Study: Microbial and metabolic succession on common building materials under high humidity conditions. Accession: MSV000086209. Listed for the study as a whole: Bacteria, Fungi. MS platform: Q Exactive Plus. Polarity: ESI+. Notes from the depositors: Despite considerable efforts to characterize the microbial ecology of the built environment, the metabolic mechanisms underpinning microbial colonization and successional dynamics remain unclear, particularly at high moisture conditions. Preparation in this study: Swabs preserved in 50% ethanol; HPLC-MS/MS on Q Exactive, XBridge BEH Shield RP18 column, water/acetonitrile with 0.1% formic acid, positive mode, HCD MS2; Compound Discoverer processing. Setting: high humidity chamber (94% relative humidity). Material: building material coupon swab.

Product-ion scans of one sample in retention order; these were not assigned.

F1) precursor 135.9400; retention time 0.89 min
  118.943 | 13
  107.049 | 4
  95.049 | 4
  91.054 | 4
  90.948 | 30
  89.060 | 22
  74.953 | 9
  74.069 | 8
  73.065 | 100
  72.938 | 24
  59.050 | 4
  56.943 | 7

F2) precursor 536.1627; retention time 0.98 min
  502.800 | 9
  344.977 | 15
  299.060 | 100
  281.052 | 35
  276.807 | 7
  222.089 | 8
  167.056 | 12
  149.045 | 39
  148.817 | 7
  79.004 | 7
  73.047 | 16
  64.993 | 6
  64.900 | 6
  58.062 | 5
  50.062 | 5

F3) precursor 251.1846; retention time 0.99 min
  233.190 | 5
  232.925 | 7
  194.941 | 15
  177.055 | 4
  149.023 | 100
  120.057 | 19
  101.060 | 10
  98.985 | 12
  90.023 | 4
  59.050 | 34

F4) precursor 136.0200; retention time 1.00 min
  136.021 | 80
  118.943 | 36
  117.946 | 11
  99.935 | 10
  90.948 | 83
  89.060 | 22
  74.953 | 19
  74.069 | 16
  73.065 | 100
  72.938 | 68
  56.943 | 28

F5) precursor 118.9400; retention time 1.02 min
  118.943 | 9
  101.025 | 10
  100.025 | 11
  97.008 | 4
  91.054 | 100
  90.948 | 19
  82.014 | 12
  78.997 | 5
  72.938 | 35
  56.965 | 12
  56.943 | 12

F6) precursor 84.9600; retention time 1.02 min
  84.960 | 39
  67.055 | 5
  56.965 | 100

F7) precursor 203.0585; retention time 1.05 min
  193.092 | 12
  193.074 | 7
  179.022 | 8
  176.082 | 11
  175.081 | 100
  167.106 | 6
  163.027 | 45
  161.970 | 7
  161.012 | 32
  157.049 | 11
  157.016 | 8
  147.050 | 9
  145.017 | 37
  143.996 | 11
  143.958 | 8
  133.049 | 10
  133.017 | 11
  131.950 | 7
  131.055 | 12
  131.038 | 4
  129.040 | 17
  129.018 | 8
  119.001 | 9
  117.979 | 16
  116.986 | 15
  103.024 | 13
  100.991 | 8
  99.969 | 8
  98.976 | 27
  85.014 | 13
  84.960 | 99
  56.965 | 15

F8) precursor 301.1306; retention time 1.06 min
  278.903 | 4
  260.890 | 36
  259.895 | 6
  242.879 | 23
  236.921 | 15
  234.911 | 5
  233.106 | 7
  232.928 | 29
  232.895 | 5
  218.911 | 18
  216.900 | 63
  215.904 | 13
  214.917 | 28
  214.884 | 6
  198.889 | 58
  197.893 | 12
  188.956 | 5
  186.923 | 5
  179.001 | 4
  163.028 | 6
  158.928 | 6
  145.017 | 7
  102.971 | 7
  84.960 | 100

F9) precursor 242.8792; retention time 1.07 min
  221.070 | 10
  220.981 | 19
  219.984 | 43
  218.983 | 100
  215.024 | 28
  203.059 | 20
  202.971 | 8
  201.973 | 18
  201.043 | 6
  200.972 | 42
  197.012 | 60
  193.075 | 7
  190.989 | 6
  179.001 | 38
  175.063 | 12
  173.012 | 6
  108.963 | 9
  84.960 | 36

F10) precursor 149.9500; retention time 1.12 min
  146.029 | 5
  132.998 | 46
  131.018 | 7
  128.019 | 100
  121.028 | 8
  114.988 | 23
  113.963 | 5
  110.009 | 82
  105.963 | 19
  105.038 | 4
  105.003 | 15
  100.024 | 33
  86.993 | 45
  84.960 | 36
  82.014 | 46
  73.065 | 16
  71.952 | 4
  68.983 | 30
  59.050 | 6
  56.965 | 5

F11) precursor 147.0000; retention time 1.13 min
  130.016 | 46
  129.020 | 73
  128.934 | 35
  128.019 | 64
  112.006 | 40
  111.010 | 56
  110.009 | 54
  107.001 | 5
  106.004 | 6
  105.003 | 10
  102.022 | 11
  101.940 | 8
  101.025 | 17
  100.991 | 5
  100.939 | 58
  100.025 | 16
  92.950 | 7
  88.991 | 9
  88.953 | 100
  87.994 | 13
  87.956 | 7
  86.993 | 21
  85.945 | 6
  84.960 | 58
  84.944 | 47
  84.012 | 9
  83.015 | 17
  82.929 | 29
  82.014 | 22
  69.984 | 10
  68.983 | 12
  66.934 | 5
  56.965 | 8

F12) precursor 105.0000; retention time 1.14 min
  105.003 | 46
  87.994 | 7
  86.993 | 100
  84.960 | 4
  84.015 | 5
  68.983 | 56
  56.965 | 13

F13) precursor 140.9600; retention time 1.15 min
  123.955 | 12
  118.035 | 11
  113.964 | 13
  112.967 | 5
  101.025 | 6
  100.991 | 5
  100.025 | 100
  95.086 | 7
  86.964 | 9
  86.956 | 14
  84.960 | 14
  83.015 | 6
  82.929 | 4
  82.014 | 97
  56.966 | 9

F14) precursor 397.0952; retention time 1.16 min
  253.075 | 6
  250.938 | 22
  232.928 | 89
  216.951 | 9
  214.917 | 100
  204.933 | 8
  186.923 | 10
  91.054 | 15
  84.960 | 14

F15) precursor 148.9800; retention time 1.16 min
  131.019 | 9
  130.966 | 4
  130.932 | 6
  130.017 | 4
  121.028 | 8
  114.044 | 6
  105.963 | 7
  105.039 | 20
  103.024 | 4
  102.938 | 10
  86.943 | 9
  84.960 | 100
  84.928 | 4
  73.065 | 10
  71.952 | 8
  59.050 | 5

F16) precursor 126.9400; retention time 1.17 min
  110.009 | 26
  105.039 | 15
  100.024 | 22
  91.023 | 15
  86.993 | 27
  84.960 | 100
  82.014 | 44
  68.983 | 34
  56.965 | 25

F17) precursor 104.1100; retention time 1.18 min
  104.107 | 100
  86.993 | 23
  85.963 | 1
  84.960 | 1
  84.015 | 2
  68.983 | 19
  60.081 | 14
  58.066 | 1
  56.965 | 3

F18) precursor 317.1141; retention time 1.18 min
  299.115 | 6
  276.954 | 6
  276.864 | 7
  275.865 | 7
  266.910 | 5
  265.134 | 6
  258.892 | 33
  256.893 | 7
  250.939 | 24
  248.958 | 7
  248.900 | 20
  247.122 | 9
  240.881 | 23
  238.885 | 5
  232.928 | 86
  231.875 | 5
  230.949 | 9
  230.891 | 16
  216.951 | 6
  214.918 | 100
  214.900 | 25
  212.904 | 7
  204.933 | 16
  196.891 | 22
  194.894 | 9
  186.922 | 27
  158.928 | 11
  145.017 | 5
  84.960 | 46

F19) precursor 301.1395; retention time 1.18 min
  301.140 | 10
  278.901 | 7
  260.890 | 42
  259.892 | 11
  242.879 | 24
  241.882 | 5
  236.920 | 15
  234.910 | 17
  233.913 | 5
  233.105 | 6
  232.927 | 21
  218.909 | 17
  216.900 | 82
  215.902 | 18
  214.917 | 29
  214.884 | 9
  198.889 | 56
  197.892 | 13
  186.923 | 7
  102.970 | 7
  84.960 | 100

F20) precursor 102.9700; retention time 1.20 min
  84.960 | 100
  60.081 | 11
  56.965 | 23

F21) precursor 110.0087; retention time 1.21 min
  88.023 | 31
  87.004 | 5
  79.018 | 54
  70.013 | 16
  56.965 | 100

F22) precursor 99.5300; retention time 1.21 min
  88.023 | 21
  79.018 | 48
  70.013 | 14
  56.965 | 100

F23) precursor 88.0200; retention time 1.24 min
  88.023 | 5
  79.018 | 15
  70.013 | 5
  56.965 | 100

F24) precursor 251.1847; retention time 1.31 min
  232.927 | 88
  222.943 | 5
  214.917 | 100
  205.074 | 4
  204.933 | 28
  186.922 | 47
  176.938 | 8
  158.927 | 22
  149.023 | 17
  84.960 | 24
  59.050 | 5

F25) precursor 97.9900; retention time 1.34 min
  87.004 | 8
  81.070 | 13
  79.018 | 4
  72.938 | 6
  71.050 | 5
  56.965 | 100

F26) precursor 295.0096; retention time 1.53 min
  186.969 | 13
  174.967 | 24
  158.053 | 11
  157.049 | 100
  149.023 | 7
  133.050 | 7
  129.018 | 22
  115.039 | 17

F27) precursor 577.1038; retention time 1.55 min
  307.008 | 5
  306.004 | 5
  294.003 | 6
  288.998 | 5
  278.004 | 5
  277.000 | 100
  275.991 | 28
  234.991 | 10
  216.979 | 13
  198.969 | 20
  186.969 | 15
  174.969 | 12

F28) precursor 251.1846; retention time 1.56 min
  149.023 | 100
  120.057 | 21
  101.060 | 7
  98.984 | 4
  59.050 | 45

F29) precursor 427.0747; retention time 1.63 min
  321.048 | 5
  279.038 | 30
  273.029 | 12
  261.028 | 100
  243.016 | 41
  219.018 | 16
  201.006 | 24
  189.007 | 5
  182.997 | 14
  170.996 | 22
  158.996 | 11
  144.981 | 4

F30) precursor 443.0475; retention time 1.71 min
  289.000 | 9
  277.000 | 100
  234.989 | 12
  216.978 | 13
  210.969 | 10
  198.968 | 34
  186.968 | 17
  174.968 | 14

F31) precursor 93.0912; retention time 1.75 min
  91.054 | 35
  79.972 | 4
  79.967 | 8
  77.039 | 5
  75.027 | 100
  71.030 | 13
  56.965 | 52

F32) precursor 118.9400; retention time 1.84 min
  92.058 | 5
  91.055 | 100
  90.948 | 6
  72.938 | 16
  72.081 | 5

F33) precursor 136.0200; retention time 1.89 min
  136.021 | 53
  118.943 | 10
  90.948 | 35
  90.022 | 4
  89.060 | 9
  74.954 | 7
  74.069 | 16
  73.065 | 100
  72.938 | 35
  56.943 | 9

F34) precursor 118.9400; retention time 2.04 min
  118.943 | 7
  91.055 | 100
  90.948 | 15
  72.938 | 16

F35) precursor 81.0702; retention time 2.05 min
  81.070 | 100
  79.055 | 65

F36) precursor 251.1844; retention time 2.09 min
  194.940 | 5
  149.023 | 100
  120.057 | 16
  101.060 | 5
  98.985 | 10
  59.050 | 30

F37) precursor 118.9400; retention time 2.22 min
  118.942 | 6
  102.013 | 7
  91.055 | 100
  90.948 | 11
  72.938 | 18

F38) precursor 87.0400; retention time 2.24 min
  72.938 | 19
  70.066 | 100
  59.050 | 16
  56.965 | 22

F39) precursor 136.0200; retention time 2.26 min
  136.021 | 74
  118.942 | 25
  90.948 | 61
  89.060 | 22
  74.953 | 21
  74.069 | 9
  73.065 | 100
  72.938 | 59
  56.943 | 31

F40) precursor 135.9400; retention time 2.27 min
  118.942 | 9
  90.948 | 27
  89.060 | 11
  74.953 | 8
  73.065 | 100
  72.938 | 15
  71.079 | 5
  56.943 | 9
